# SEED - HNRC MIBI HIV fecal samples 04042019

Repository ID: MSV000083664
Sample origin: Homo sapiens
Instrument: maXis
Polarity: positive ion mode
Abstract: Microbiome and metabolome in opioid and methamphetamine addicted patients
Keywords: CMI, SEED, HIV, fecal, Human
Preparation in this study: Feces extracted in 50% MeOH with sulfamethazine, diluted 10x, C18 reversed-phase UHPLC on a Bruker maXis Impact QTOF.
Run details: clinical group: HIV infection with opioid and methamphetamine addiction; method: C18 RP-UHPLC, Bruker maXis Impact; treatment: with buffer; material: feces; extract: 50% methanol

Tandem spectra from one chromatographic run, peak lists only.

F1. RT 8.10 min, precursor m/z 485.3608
485.3596 999
375.1749 38
168.0812 63
129.0955 99
128.9553 44
80.9511 39

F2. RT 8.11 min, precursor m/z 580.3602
580.3582 999
578.3730 20
577.3603 24
133.0860 19

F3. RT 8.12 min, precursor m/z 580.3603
580.3574 999
578.3776 21
577.3598 35
177.1131 21

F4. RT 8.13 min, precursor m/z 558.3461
558.3448 999
556.3542 43
555.3329 23
375.1950 20
283.2274 22
185.9914 68
168.0792 21
140.0724 21
124.9382 28
89.0606 23

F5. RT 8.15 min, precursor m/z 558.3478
558.3456 999
556.3576 52
521.3339 24
301.2134 24
283.2219 36
191.1029 34
185.9919 72
167.9790 32
158.9743 32
133.0907 31
124.9393 37

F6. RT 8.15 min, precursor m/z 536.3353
536.3305 999
534.3494 64
533.3442 158
221.9829 43
164.0083 235
120.9664 261

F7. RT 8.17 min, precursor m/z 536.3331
536.3319 999
533.3529 91
281.2974 66
169.0844 74
164.0109 273
161.1375 78
120.9671 306

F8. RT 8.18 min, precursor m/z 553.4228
553.4236 350
192.1075 97
191.1053 999
185.9913 58
79.0575 46

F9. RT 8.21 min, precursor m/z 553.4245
553.4255 347
485.3615 65
331.2178 63
313.2057 81
301.2122 157
295.1976 47
192.1075 115
191.1054 999
150.0653 66

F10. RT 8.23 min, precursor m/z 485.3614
485.3606 999
483.3844 68
483.3347 46
482.3714 60
85.0306 23

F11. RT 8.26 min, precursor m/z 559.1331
559.1309 999
519.2637 57
358.0664 88
357.0695 143
356.0786 44
301.2110 483
301.0583 59
300.0664 43
299.0610 69
287.0057 40
285.0216 59
283.2215 59
283.0557 43
268.9976 56
225.0591 72
223.0663 145
207.0317 44
73.0499 43

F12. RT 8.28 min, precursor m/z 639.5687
639.5680 999
637.4220 34
636.4230 42
621.5447 34
604.5644 50
603.5536 69
361.2328 25
148.1176 50
147.1144 224
131.0902 29
130.0870 261
129.1035 328
112.0757 25
95.0883 30
84.0833 274

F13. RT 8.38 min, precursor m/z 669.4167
669.4195 999
667.5742 56

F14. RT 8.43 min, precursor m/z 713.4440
713.4427 999
711.9255 37
420.8981 31
398.2777 120
397.2731 448
357.2870 42
353.2720 32
341.0574 58
306.2774 82

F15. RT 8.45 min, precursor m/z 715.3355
715.3362 905
713.4470 494
398.2762 277
397.2728 999
341.0554 101

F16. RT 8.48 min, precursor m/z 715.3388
715.3364 999
713.4433 625
399.2799 38
398.2761 203
397.2733 757
343.0515 54
342.0608 48
341.0578 224
306.2788 43
255.0207 65

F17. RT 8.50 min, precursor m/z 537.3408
537.3397 999
535.2687 24
508.4838 25
282.2798 63

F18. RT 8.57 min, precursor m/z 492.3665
492.3664 999
421.3281 99
293.1910 149
292.1900 729
184.8927 54
112.0401 50

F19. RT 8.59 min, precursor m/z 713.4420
713.4431 999
711.9229 71
711.5145 141
711.4341 160
695.5746 67
694.5716 280
306.2815 44

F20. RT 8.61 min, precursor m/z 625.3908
625.3907 78
623.0317 242
622.0282 999
558.0150 43
540.0081 122
477.9907 49

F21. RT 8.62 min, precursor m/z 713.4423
713.4454 999
711.9422 92
711.5090 100
711.4348 62
710.4733 45
695.5781 36
694.5726 144
306.2787 76

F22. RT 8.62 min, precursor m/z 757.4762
757.4689 999
755.4866 142
726.4352 47
503.2631 88
502.2628 100
339.2926 50
133.0876 104
117.0916 54

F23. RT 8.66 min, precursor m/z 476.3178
460.3159 129
459.3114 329
458.3083 999
307.1052 54
251.0471 66
194.0261 145
168.0801 56

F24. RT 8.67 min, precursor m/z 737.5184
737.5201 999
734.9519 55
734.4429 57
481.2747 72
480.2768 88
355.2611 85
344.3031 32
337.2537 34
310.2591 52
309.2577 97
253.1967 34
149.0971 55
133.0875 44
126.0216 35
114.0207 34

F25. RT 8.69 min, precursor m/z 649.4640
649.4641 999
647.3990 96
646.8948 146
646.4016 184
645.9003 45
546.8406 36
277.2122 33
268.2752 72
233.1937 38
226.2581 35
199.0826 32
162.0392 24
133.0901 23
128.9563 29
121.0677 24

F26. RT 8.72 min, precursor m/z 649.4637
649.4644 999
647.9036 36
647.4211 49
647.3256 27
646.9009 152
646.3992 215
645.9056 27
625.4052 27
546.8361 40
277.2219 56
272.2222 27
268.2744 32
254.2108 26
226.2549 31

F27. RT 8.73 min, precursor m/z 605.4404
605.4382 999
603.3779 57
602.8728 79
602.3730 97
601.6802 25
254.2074 23
226.2547 22
184.0750 50

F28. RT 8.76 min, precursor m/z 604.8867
604.8842 999
603.3707 68
602.8739 152
602.3718 180
601.3706 43
503.3164 37
502.8168 88
298.2390 25
254.2124 56
203.1257 23

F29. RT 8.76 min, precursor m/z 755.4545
755.4514 999
753.5034 125
752.5440 171
752.4931 102
502.2641 288
377.2367 117
344.2981 111
333.2059 115
277.2203 115
165.0915 174
148.0070 157
89.0627 151

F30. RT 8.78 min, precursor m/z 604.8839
604.8810 999
603.3596 29
602.8759 106
602.3736 100
601.8901 23
601.3909 22
503.8157 25
503.3104 44
502.8036 41
496.3179 21
277.2231 21
254.2103 35

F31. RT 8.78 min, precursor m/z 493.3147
493.3142 999
491.3360 22
491.2966 32
475.3345 23
474.3273 70
473.3294 284
472.3253 383
243.1208 27
208.0442 105
168.0825 60
146.0995 22

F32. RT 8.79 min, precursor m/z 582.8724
582.8722 999
581.3665 915
580.8655 43
580.3601 97
481.3003 38
480.8002 46

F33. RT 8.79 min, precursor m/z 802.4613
802.4604 999
800.4703 43
799.9724 25
771.4617 19
770.9712 30
770.4630 18
758.4710 21
757.4775 20
714.4505 11
713.4424 19
669.4173 14
277.2170 51
234.1942 13
233.1917 40
184.0725 18
177.1119 15
165.0936 15
147.0833 11

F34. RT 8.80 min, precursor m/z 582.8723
582.8702 999
581.3655 827
580.8657 44
580.3594 81
481.2937 65
480.7965 53
233.1923 40

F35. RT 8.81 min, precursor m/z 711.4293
711.4283 999
709.4607 31
708.4969 32
708.4229 31
694.5910 28
651.4196 28
597.4188 29
567.5532 36
537.5424 39
282.2853 29
277.2129 37
233.1950 40
209.1179 39
177.1152 32
165.0946 34
147.0814 42
133.0871 33
121.0661 29

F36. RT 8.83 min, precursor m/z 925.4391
925.4400 999
922.0137 29
839.3904 6
838.3863 8
837.3959 25
484.2244 19
483.2226 60
466.2171 11
465.2101 41
395.1716 14
377.1578 15
307.1159 19
267.1257 25
219.0654 39
198.0865 10
197.0809 40
181.0867 9
109.0297 8

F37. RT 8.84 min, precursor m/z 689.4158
689.4135 999
687.4461 42
686.4266 23
669.5613 38
668.5615 29
659.4143 32
412.2929 28
377.7203 25
357.2769 24
355.2610 29
333.7025 41
311.1893 24
277.2150 56
233.1920 57
165.0914 40
121.0664 40

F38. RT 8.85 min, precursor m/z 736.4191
736.4197 999
734.4346 12
733.9387 19
714.4525 17
713.4486 38
705.4359 15
704.9297 23
704.4295 32
669.4172 22
625.3929 17
278.2229 12
277.2166 31
268.2748 29
233.1896 47
226.2536 19
147.0813 18
133.0868 16
121.0669 15

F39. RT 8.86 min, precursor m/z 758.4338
758.4346 999
756.4283 26
755.9396 30
755.5502 16
727.4418 20
726.9363 49
726.4341 49
714.4362 16
713.4426 43
669.4243 20
625.3920 16
502.2614 30
407.2092 14
277.2135 33
234.1926 16
233.1917 33
148.0035 18
133.0864 22

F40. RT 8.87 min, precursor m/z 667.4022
667.4012 999
665.4455 27
664.4382 32
525.5015 50
524.5047 184
523.5257 21
494.5024 27
451.2357 30
333.1969 30
312.2903 38
282.2875 20
277.2165 33
240.2701 46
182.0644 23
177.1111 20
147.0829 21
133.0886 27
121.1003 23

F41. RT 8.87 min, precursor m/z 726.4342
726.4360 999
723.5004 38
713.4346 35
669.4151 36
590.4536 36
451.2350 38
430.2983 47
412.2893 36
355.2626 47
337.2589 37
309.2581 33
277.2189 54
233.1931 38
182.0653 44
165.0915 37
163.1127 35
149.0987 31
121.0655 58

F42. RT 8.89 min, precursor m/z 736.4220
736.4203 999
734.4429 19
733.9380 25
713.4472 31
704.9344 30
704.4208 25
669.4203 17
480.2809 21
415.3045 22
414.2994 40
339.2659 15
278.2227 15
277.2170 65
268.2710 16
233.1922 46
147.0821 19
133.0879 31
121.0654 17

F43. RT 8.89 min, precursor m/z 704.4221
704.4222 999
702.4535 19
701.4360 16
669.4200 45
667.3990 15
566.5544 24
451.2345 28
407.1989 22
404.2476 15
403.2490 32
277.2162 54
233.1931 42
184.0760 28
165.0896 17
147.0817 25
133.0876 24
131.0711 17
121.0657 15

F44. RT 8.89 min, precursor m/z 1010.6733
1010.6743 999
1006.6550 7
990.6974 10
989.6971 13
298.2440 5
256.2186 5
255.2165 11
254.2127 19

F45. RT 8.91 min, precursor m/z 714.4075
714.4084 999
712.4408 21
712.4002 19
711.9370 11
694.5754 18
683.4150 18
682.9137 46
682.4180 42
670.8834 20
670.3843 13
669.4180 41
625.3940 23
414.3021 24
407.2073 13
277.2179 31
233.1905 49
147.0786 17
133.0891 14

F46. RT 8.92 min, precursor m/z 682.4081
682.4086 999
679.3652 11
670.4240 12
669.4227 34
645.8834 21
625.3932 13
601.8711 12
451.2305 24
407.2119 23
363.1793 17
321.2498 12
277.2179 36
234.1942 18
233.1909 72
191.1061 15
165.0933 16
121.0652 31
89.0614 11

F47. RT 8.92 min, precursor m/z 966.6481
966.6488 999
946.6782 8
945.6776 11
298.2416 7
255.2156 15
254.2118 12

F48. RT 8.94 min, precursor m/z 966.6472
966.6475 999
963.6507 7
946.6774 13
945.6685 8
763.5048 5
298.2385 7
255.2138 14
254.2152 17

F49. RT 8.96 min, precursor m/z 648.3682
648.3680 999
626.3978 10
625.3925 43
616.8774 11
616.3842 21
581.3682 27
537.3397 18
493.3180 13
449.2895 15
308.3074 12
277.2188 27
266.2857 15
234.1949 10
233.1912 45
165.0925 12
147.0809 11
133.0870 10
121.0670 20

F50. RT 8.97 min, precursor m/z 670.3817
670.3821 999
668.3773 19
651.4099 13
639.3976 17
638.8905 24
638.3808 24
625.3876 40
599.4288 11
581.3681 20
537.3495 11
493.3123 12
475.3104 10
407.2068 15
282.2951 18
277.2157 19
234.1939 12
233.1907 36
121.0672 19

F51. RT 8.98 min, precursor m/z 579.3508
579.3500 999
277.2203 17
233.1904 57
121.0673 19

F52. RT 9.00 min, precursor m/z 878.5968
878.5964 999
858.6187 7
255.2161 8
254.2124 18

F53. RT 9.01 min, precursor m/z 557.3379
557.3361 999
233.1900 59
121.0647 27
80.9497 29

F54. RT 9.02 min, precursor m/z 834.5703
834.5704 999
814.5907 5
255.2142 7
254.2138 9

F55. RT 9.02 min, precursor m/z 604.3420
604.3412 999
601.8705 8
582.3659 12
581.3681 40
572.8652 11
572.3667 14
548.2831 11
537.3400 29
494.3211 9
493.3149 21
450.2973 8
449.2873 20
407.2075 10
277.2178 26
234.1950 8
233.1922 31
147.0818 10
121.0656 19

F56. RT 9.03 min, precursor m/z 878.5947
878.5963 999
874.5758 6
858.6258 7
857.6224 7
536.5031 7
255.2155 13
254.2141 17
117.0921 6

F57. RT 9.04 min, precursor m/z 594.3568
594.3559 999
581.3666 57
538.7934 17
233.1908 30
184.8870 22
165.0910 17
149.1078 18
121.0679 49

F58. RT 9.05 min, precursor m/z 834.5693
834.5702 999
255.2181 11
254.2128 11

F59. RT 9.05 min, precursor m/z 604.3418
604.3416 999
602.3340 10
582.3739 14
581.3636 47
572.8519 9
572.3600 19
563.3559 18
537.3425 31
519.3292 11
493.3129 21
449.2843 15
359.2052 9
277.2183 27
271.1538 8
233.1906 54
149.0983 11
133.0859 13
121.0668 17

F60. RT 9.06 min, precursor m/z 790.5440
790.5435 999
254.2111 8

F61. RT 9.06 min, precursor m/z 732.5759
416.3067 59
415.3041 377
414.2997 999
340.2721 60
339.2690 245
332.2235 46
321.2573 104
308.3072 84
304.1915 47
266.2854 65
229.1582 40
215.1813 90

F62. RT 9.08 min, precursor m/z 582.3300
582.3283 999
580.3672 15
538.3478 15
537.3443 41
494.3055 20
493.3180 47
475.3130 15
454.3205 16
449.2901 48
277.2190 29
271.1509 14
267.1619 12
240.2707 27
164.9222 37
121.0644 22
119.0468 14

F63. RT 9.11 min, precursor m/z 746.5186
746.5180 999

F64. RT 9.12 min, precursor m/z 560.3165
560.3145 999
537.3512 63
493.3104 99
449.2838 75
431.2792 46
158.9631 63
147.0808 57
121.0652 40
120.9664 42

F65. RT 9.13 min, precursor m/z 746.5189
746.5177 999

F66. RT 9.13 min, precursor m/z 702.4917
702.4918 999
449.2876 6

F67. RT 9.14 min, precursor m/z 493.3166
493.3127 999
491.2965 37
472.3322 20
208.0438 30
169.0863 71
168.0821 340
146.0957 22
144.1028 67
130.0875 64
80.9489 24

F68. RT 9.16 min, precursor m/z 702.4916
702.4916 999
449.2892 9

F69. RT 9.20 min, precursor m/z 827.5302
827.5275 999
824.5928 22
788.4709 16
772.5098 19
566.5516 17
306.2798 18
268.2766 43
226.2539 29
191.1028 55

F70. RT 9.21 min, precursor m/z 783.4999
783.5007 999
780.6411 19
780.5076 11
713.4482 9
697.4240 19
503.2572 9
466.2821 11
465.2862 14
464.2816 81
382.2139 10
342.7728 9
339.2617 16
309.3113 26
308.3048 19
267.2859 12
266.2846 15
234.1965 9
126.0296 9

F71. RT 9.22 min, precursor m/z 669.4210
669.4180 999
614.4496 19
494.5047 20
369.3505 17
357.2795 20
355.2665 29
282.2902 30
184.8876 21

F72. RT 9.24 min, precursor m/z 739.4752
739.4769 999
737.5361 122
737.4498 15
736.5333 184
669.4193 9
308.3037 8
306.2829 14
304.2686 21
254.2149 8
195.0070 8
164.9223 16

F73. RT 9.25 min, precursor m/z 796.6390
796.6384 461
793.5297 49
737.5331 47
736.5366 79
704.4330 43
678.4556 76
423.2119 49
292.1532 91
283.2979 170
282.2914 999
277.2148 78
241.2698 115
240.2691 497
233.1907 97
133.0863 70

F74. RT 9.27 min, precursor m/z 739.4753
739.4780 999
737.5389 173
737.4863 37
736.5391 402
653.4041 58
306.2749 34
168.0828 26
164.9243 35
